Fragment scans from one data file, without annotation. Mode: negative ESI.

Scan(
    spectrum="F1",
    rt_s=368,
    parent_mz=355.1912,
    mz=np.array([202.0788,287.2228,355.1906]),
    intensity=np.array([0.368,0.214,1.000])
)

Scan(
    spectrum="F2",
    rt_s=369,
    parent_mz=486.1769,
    mz=np.array([485.1811,486.1769]),
    intensity=np.array([0.072,1.000])
)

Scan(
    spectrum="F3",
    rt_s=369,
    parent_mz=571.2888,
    mz=np.array([571.2889]),
    intensity=np.array([1.000])
)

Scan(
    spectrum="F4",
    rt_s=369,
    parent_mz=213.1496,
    mz=np.array([202.0788,213.1495]),
    intensity=np.array([0.262,1.000])
)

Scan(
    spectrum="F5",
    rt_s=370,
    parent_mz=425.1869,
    mz=np.array([420.1815,423.1812,425.1870]),
    intensity=np.array([0.025,1.000,0.047])
)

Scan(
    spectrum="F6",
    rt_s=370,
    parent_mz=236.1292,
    mz=np.array([121.0170,202.0788,236.1294]),
    intensity=np.array([0.018,0.029,1.000])
)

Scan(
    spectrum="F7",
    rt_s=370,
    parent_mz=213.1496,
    mz=np.array([213.1496]),
    intensity=np.array([1.000])
)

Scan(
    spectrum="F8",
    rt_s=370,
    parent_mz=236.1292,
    mz=np.array([236.1295]),
    intensity=np.array([1.000])
)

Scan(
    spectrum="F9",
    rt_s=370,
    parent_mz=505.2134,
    mz=np.array([505.2134]),
    intensity=np.array([1.000])
)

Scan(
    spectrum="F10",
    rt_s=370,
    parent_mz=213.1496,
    mz=np.array([213.1496]),
    intensity=np.array([1.000])
)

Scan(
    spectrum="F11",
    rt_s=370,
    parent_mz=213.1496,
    mz=np.array([202.0788,213.1496]),
    intensity=np.array([0.102,1.000])
)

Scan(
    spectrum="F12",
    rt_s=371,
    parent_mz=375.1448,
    mz=np.array([375.1447]),
    intensity=np.array([1.000])
)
